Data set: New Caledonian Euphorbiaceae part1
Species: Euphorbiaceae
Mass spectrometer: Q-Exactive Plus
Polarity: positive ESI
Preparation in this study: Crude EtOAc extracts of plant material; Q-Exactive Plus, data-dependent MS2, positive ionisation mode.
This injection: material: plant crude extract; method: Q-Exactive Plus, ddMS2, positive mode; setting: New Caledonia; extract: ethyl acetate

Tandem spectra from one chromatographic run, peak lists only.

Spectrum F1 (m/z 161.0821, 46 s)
medium:
54.034 / 65.071 / 65.074 / 65.077 / 79.030 / 84.058 / 95.061 / 96.064 / 119.060 / 121.064 / 134.071
large:
68.050 / 93.045 / 96.045 / 120.056 / 161.082

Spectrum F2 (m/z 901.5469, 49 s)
small:
69.070 / 473.190 / 501.234 / 563.226
medium:
500.221 / 518.227 / 527.206 / 530.226 / 535.233 / 555.200 / 574.214 / 605.237
large:
499.211 / 517.222 / 529.222 / 545.217 / 546.220 / 573.211

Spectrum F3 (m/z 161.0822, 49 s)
medium:
54.034 / 67.030 / 69.045 / 79.030 / 80.037 / 92.050 / 95.061 / 96.045 / 105.070 / 111.056 / 119.060 / 119.086 / 134.071
large:
68.050 / 93.045 / 120.056 / 121.064 / 161.082

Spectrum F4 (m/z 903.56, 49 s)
medium:
460.225 / 499.212 / 501.228 / 517.222 / 519.236 / 529.222 / 531.234 / 573.212 / 575.220 / 606.239 / 607.250
large:
500.217 / 518.227 / 530.226 / 545.218 / 546.221 / 547.224 / 574.216

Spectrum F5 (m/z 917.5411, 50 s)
medium:
69.071 / 479.204 / 480.212 / 507.242 / 508.246 / 518.227 / 524.243 / 562.218 / 580.226 / 593.239 / 621.234
large:
517.224 / 535.235 / 551.229 / 552.236 / 553.241 / 561.214 / 579.223

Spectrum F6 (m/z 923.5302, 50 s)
small:
81.071 / 95.086 / 107.086 / 109.102 / 121.101 / 523.211 / 525.227 / 585.212 / 586.221 / 596.196 / 601.243 / 627.222 / 646.235
medium:
569.217 / 645.234
large:
551.206 / 552.209 / 595.196

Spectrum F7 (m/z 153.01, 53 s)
medium:
70.942 / 71.930 / 72.938 / 90.948 / 111.969 / 118.016 / 130.966 / 137.929 / 141.016 / 150.951
large:
61.011 / 63.007 / 79.022 / 101.014 / 109.011 / 122.942 / 123.008 / 148.977

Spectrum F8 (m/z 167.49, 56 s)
medium:
62.019 / 62.991 / 71.930 / 72.938 / 90.948 / 114.986 / 115.984 / 116.909 / 123.992 / 134.956 / 143.967 / 150.951
large:
61.011 / 78.014 / 79.022 / 134.920 / 152.930 / 157.011

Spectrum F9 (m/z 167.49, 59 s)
medium:
62.991 / 71.930 / 72.938 / 89.940 / 90.948 / 114.986 / 116.909 / 134.956 / 139.000 / 141.016 / 143.967 / 150.951
large:
61.011 / 78.014 / 79.022 / 134.920 / 152.930 / 157.011

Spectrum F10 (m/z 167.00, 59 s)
medium:
62.991 / 71.930 / 72.938 / 90.948 / 114.986 / 116.909 / 123.991 / 134.956 / 139.000 / 143.967 / 150.951
large:
61.011 / 78.014 / 79.022 / 134.920 / 142.967 / 152.930 / 157.011

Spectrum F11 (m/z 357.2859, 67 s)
small:
113.108 / 115.095 / 245.206
medium:
61.011 / 63.982 / 96.081 / 226.191 / 228.179 / 322.248 / 339.275 / 341.261
large:
114.092 / 131.118 / 209.165 / 227.175 / 244.202 / 340.259 / 357.286

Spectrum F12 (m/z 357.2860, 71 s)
medium:
52.007 / 58.963 / 61.011 / 96.081 / 228.940 / 268.886 / 339.275
large:
114.092 / 131.118 / 209.165 / 227.175 / 244.202 / 340.259 / 357.286

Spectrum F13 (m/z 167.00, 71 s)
medium:
62.991 / 71.930 / 72.938 / 78.014 / 88.953 / 90.948 / 116.909 / 139.000 / 141.016 / 143.967 / 149.023 / 150.951
large:
61.011 / 79.022 / 134.920 / 142.967 / 152.930 / 157.011

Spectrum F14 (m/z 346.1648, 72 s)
small:
75.044 / 84.865 / 97.129 / 109.844 / 133.161 / 133.172 / 173.927 / 201.155 / 250.123 / 254.116 / 297.131
medium:
228.103 / 266.117 / 268.134 / 278.116 / 298.144
large:
296.128 / 328.155

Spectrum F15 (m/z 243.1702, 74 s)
small:
67.055 / 84.960 / 86.068 / 96.081 / 114.065 / 115.095 / 180.984 / 182.980 / 208.133 / 225.160 / 243.170
medium:
131.118
large:
85.065 / 113.060 / 114.091

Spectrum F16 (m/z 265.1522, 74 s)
small:
61.011 / 79.022 / 113.088 / 119.904 / 186.940 / 204.964 / 205.927 / 211.210
medium:
142.950
large:
265.152

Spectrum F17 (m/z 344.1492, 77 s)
small:
64.984 / 89.060 / 208.112 / 210.091 / 222.091 / 237.110 / 270.113 / 283.120 / 298.143 / 327.141
medium:
236.107 / 240.101 / 267.121 / 294.112 / 326.139
large:
266.117

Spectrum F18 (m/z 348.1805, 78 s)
medium:
199.076 / 217.109 / 225.091 / 228.102 / 230.118 / 242.118 / 244.098 / 246.113 / 256.132 / 274.144 / 284.128 / 290.140 / 317.156 / 330.170
large:
204.102 / 288.159 / 316.154 / 348.180

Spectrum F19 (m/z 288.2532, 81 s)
small:
85.065 / 103.095 / 123.117 / 128.107 / 146.118 / 184.169 / 203.184
medium:
62.061 / 69.070
large:
102.092 / 202.180 / 288.253

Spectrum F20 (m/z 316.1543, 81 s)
small:
84.960 / 120.902 / 211.076 / 216.122 / 223.111 / 229.110 / 252.110 / 253.086 / 255.102 / 273.129 / 280.130
medium:
161.060 / 223.076 / 251.107 / 299.147
large:
272.128 / 298.143 / 316.154

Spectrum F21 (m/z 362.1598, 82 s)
small:
161.060 / 187.076 / 188.070 / 195.080 / 199.075 / 211.075 / 216.102 / 227.070 / 230.089 / 270.113
medium:
64.906 / 86.061 / 213.055 / 225.091 / 344.150 / 362.160
large:
60.045 / 229.086

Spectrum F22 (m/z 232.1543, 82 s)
small:
55.055 / 69.070 / 73.065 / 83.050 / 96.081 / 101.060 / 115.076 / 215.147
medium:
115.095 / 132.102
large:
114.092 / 214.144

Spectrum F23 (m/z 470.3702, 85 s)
medium:
113.107 / 228.159 / 228.180 / 339.275 / 358.289
large:
96.081 / 114.091 / 131.118 / 209.165 / 226.191 / 227.175 / 244.202 / 322.249 / 340.259 / 357.286 / 452.359 / 453.343 / 470.370

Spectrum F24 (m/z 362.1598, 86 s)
medium:
74.061 / 86.060 / 161.060 / 185.059 / 190.086 / 195.081 / 199.076 / 211.076 / 225.091 / 227.071 / 229.086 / 243.102 / 253.107 / 255.102 / 257.117 / 302.139
large:
60.045 / 362.160

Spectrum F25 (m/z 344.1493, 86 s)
small:
89.060 / 131.118 / 208.112 / 210.091 / 222.091 / 227.176 / 238.087 / 240.102 / 252.102 / 253.110 / 295.116 / 326.139
medium:
114.091 / 236.107 / 267.121 / 294.112 / 344.149
large:
266.117

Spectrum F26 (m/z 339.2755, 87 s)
small:
61.011 / 65.980 / 69.070 / 113.107 / 115.095 / 131.118 / 209.165 / 226.191 / 322.249
medium:
96.081 / 227.175
large:
114.092 / 339.275

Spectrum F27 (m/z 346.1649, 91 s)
small:
229.086
medium:
161.060 / 173.060 / 211.075 / 216.101 / 225.091 / 228.101 / 256.096 / 258.112 / 272.128 / 286.142 / 296.128 / 302.138 / 315.142
large:
300.159 / 314.138 / 328.154 / 346.165

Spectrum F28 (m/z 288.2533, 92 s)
small:
57.070 / 85.065 / 103.095 / 123.117 / 128.107 / 146.117 / 185.173 / 189.168 / 203.183
medium:
69.070 / 84.081 / 148.133 / 188.165
large:
62.061 / 102.092 / 184.170 / 202.180 / 288.253

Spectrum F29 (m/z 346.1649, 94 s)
small:
195.080 / 211.075 / 229.086 / 268.133 / 329.158
medium:
161.060 / 216.102 / 228.101 / 230.117 / 254.118 / 286.143 / 288.123 / 296.128 / 315.142
large:
229.109 / 314.139 / 328.154 / 346.165

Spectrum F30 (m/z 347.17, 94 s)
medium:
161.060 / 214.086 / 216.102 / 225.091 / 228.101 / 230.115 / 242.117 / 254.117 / 286.144 / 288.123 / 296.128 / 297.132 / 329.158
large:
229.109 / 314.139 / 315.142 / 328.154 / 347.168

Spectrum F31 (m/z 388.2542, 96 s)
small:
160.911 / 280.283
large:
89.060 / 133.086

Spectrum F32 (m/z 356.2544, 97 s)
small:
95.049 / 113.108 / 115.095 / 190.123 / 207.150 / 226.192 / 228.159 / 338.242
medium:
85.065 / 96.081 / 113.060 / 131.118 / 208.133 / 227.175 / 244.201
large:
114.092

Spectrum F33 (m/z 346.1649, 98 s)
small:
213.092 / 228.101 / 243.101 / 268.133 / 329.157
medium:
161.060 / 216.102 / 229.110 / 230.117 / 254.118 / 286.143 / 288.123 / 296.129 / 300.160 / 315.141
large:
314.138 / 328.154 / 346.164

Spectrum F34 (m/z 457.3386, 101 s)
small:
113.107 / 115.095 / 228.179 / 339.273 / 358.289
medium:
96.081 / 131.118 / 209.165 / 226.191 / 244.202 / 327.227 / 340.259 / 357.286 / 439.327 / 440.314
large:
114.091 / 227.175 / 228.159

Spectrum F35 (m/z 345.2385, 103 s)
small:
55.055 / 69.071 / 83.050 / 101.060 / 115.075 / 115.095 / 214.143 / 314.138 / 327.192 / 328.231
medium:
96.081 / 132.102 / 227.175 / 229.163 / 245.186
large:
114.092 / 228.159 / 327.228

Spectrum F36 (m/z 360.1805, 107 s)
medium:
106.894 / 162.091 / 195.080 / 223.075 / 239.070 / 241.087 / 253.086 / 257.118 / 268.105 / 278.117 / 310.145
large:
64.979 / 161.060 / 225.091 / 237.091 / 267.101 / 342.169 / 360.181

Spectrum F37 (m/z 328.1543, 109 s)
small:
89.060 / 240.102 / 248.107 / 268.133 / 296.158 / 297.130 / 311.148
medium:
63.898 / 222.092 / 252.101 / 279.120 / 281.137 / 296.128
large:
278.117 / 280.133 / 310.143

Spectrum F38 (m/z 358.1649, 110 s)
small:
210.091 / 222.091 / 240.102 / 250.122 / 277.110 / 279.122 / 280.097 / 293.104 / 341.157
medium:
75.045 / 266.117 / 278.117 / 280.133 / 295.120 / 309.131 / 310.143
large:
308.128 / 340.154

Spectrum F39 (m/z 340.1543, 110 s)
small:
250.122 / 279.122 / 294.110 / 296.124 / 310.108 / 325.132
medium:
75.045 / 266.117 / 277.109 / 280.097 / 280.133 / 293.104 / 295.120 / 309.132 / 310.143 / 340.154
large:
278.117 / 308.128

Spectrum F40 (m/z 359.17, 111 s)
small:
240.102 / 267.121 / 277.109 / 281.136 / 293.104 / 296.124
medium:
75.045 / 266.117 / 278.117 / 279.121 / 280.133 / 295.120 / 310.142 / 311.147 / 341.157
large:
308.128 / 309.131 / 340.154

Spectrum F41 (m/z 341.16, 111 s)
small:
267.121 / 294.109 / 311.146
medium:
75.045 / 250.123 / 266.117 / 277.109 / 279.121 / 280.096 / 280.132 / 293.104 / 295.120 / 296.124 / 310.141 / 341.158
large:
278.117 / 308.128 / 309.131

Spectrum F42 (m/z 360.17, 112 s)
small:
241.105 / 251.126 / 280.125 / 294.109 / 312.150 / 326.133
medium:
75.045 / 267.121 / 278.115 / 279.121 / 281.137 / 296.124 / 308.128 / 311.146 / 342.161
large:
309.131 / 310.134 / 341.158

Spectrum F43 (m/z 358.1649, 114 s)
small:
210.091 / 222.092 / 240.102 / 250.122 / 293.105 / 325.130
medium:
75.045 / 114.091 / 228.159 / 266.118 / 278.117 / 280.133 / 295.121 / 309.131 / 310.143 / 341.156
large:
308.128 / 340.154

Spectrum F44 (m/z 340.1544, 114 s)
small:
96.081 / 227.175 / 250.123 / 266.118 / 279.121 / 280.098
medium:
75.045 / 114.092 / 209.165 / 277.110 / 280.134 / 293.105 / 295.121 / 309.132 / 310.144 / 340.154
large:
278.117 / 308.128

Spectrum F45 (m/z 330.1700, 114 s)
small:
213.091 / 216.102 / 223.111 / 228.102 / 229.109 / 252.110 / 254.119 / 255.101 / 272.126 / 312.159
medium:
161.060 / 223.075 / 251.107 / 253.086 / 280.133 / 299.147
large:
298.144 / 330.170

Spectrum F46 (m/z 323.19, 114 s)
small:
89.019 / 98.108 / 114.104 / 124.147 / 211.896 / 228.928 / 246.938
medium:
114.092 / 263.941
large:
323.194

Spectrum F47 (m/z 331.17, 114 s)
small:
213.091 / 223.111 / 228.102 / 253.085 / 254.117 / 255.101 / 272.128 / 280.133 / 300.149 / 312.158
medium:
161.060 / 223.076 / 229.109 / 251.107 / 252.110
large:
298.144 / 299.147 / 331.173

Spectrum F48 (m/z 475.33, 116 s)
small:
63.820 / 89.060 / 348.937
medium:
63.823
large:
475.325

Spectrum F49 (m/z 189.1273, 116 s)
small:
69.034 / 105.070 / 131.085 / 137.012 / 143.086 / 172.120
medium:
79.022 / 133.101 / 144.947 / 147.080 / 159.116 / 174.103
large:
119.086 / 145.101 / 147.117 / 156.093 / 171.117 / 189.127

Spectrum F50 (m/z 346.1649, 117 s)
medium:
86.060 / 114.092 / 183.080 / 190.086 / 199.075 / 211.075 / 212.083 / 225.091 / 226.087 / 228.102 / 237.091 / 254.116
large:
60.045 / 161.060 / 213.091 / 242.117 / 255.101 / 346.165

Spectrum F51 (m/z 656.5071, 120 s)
small:
88.934 / 96.081 / 239.729 / 255.887 / 292.944 / 607.385
medium:
209.164 / 244.202 / 302.711 / 339.277 / 340.259 / 341.242 / 357.286
large:
114.091 / 227.175 / 228.159

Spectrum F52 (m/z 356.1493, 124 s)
small:
114.092 / 210.091 / 240.102 / 262.086 / 265.107 / 266.118 / 294.112 / 296.128
medium:
264.102 / 293.100 / 309.099 / 310.107 / 325.126
large:
292.096 / 324.122

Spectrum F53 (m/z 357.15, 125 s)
small:
65.025 / 262.086 / 266.115 / 295.116 / 297.131
medium:
210.091 / 240.102 / 241.105 / 264.102 / 265.107 / 294.110 / 296.127 / 309.099 / 310.106
large:
292.096 / 293.100 / 324.123 / 325.126

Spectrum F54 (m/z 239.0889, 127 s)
small:
72.954 / 85.017 / 86.104 / 158.154 / 179.106
medium:
89.060 / 182.096
large:
210.091 / 239.089

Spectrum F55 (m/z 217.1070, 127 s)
small:
83.086 / 85.065 / 87.044 / 89.024 / 112.047 / 199.096
medium:
55.055 / 83.050 / 89.060 / 101.060 / 127.076 / 129.055 / 156.074 / 157.011
large:
111.044 / 155.070 / 173.081 / 217.107

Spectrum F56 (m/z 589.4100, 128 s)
small:
64.213 / 64.217
large:
589.413

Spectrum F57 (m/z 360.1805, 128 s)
medium:
75.045 / 161.060 / 211.075 / 225.091 / 228.102 / 229.109 / 237.091 / 253.086 / 254.117 / 258.112 / 286.143 / 296.128 / 302.139 / 329.158
large:
216.102 / 300.159 / 328.154 / 360.181

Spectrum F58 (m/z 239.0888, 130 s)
small:
53.913 / 89.060 / 158.153 / 181.064 / 211.076
medium:
210.092
large:
239.089

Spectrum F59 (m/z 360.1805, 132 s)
medium:
161.060 / 211.076 / 223.076 / 225.091 / 228.102 / 229.110 / 237.091 / 243.102 / 254.117 / 258.112 / 268.133 / 296.128 / 302.137 / 329.158
large:
216.102 / 300.159 / 328.154 / 360.180

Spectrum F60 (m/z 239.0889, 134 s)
small:
71.697
medium:
92.848 / 180.602 / 201.297
large:
65.121 / 89.060 / 239.089
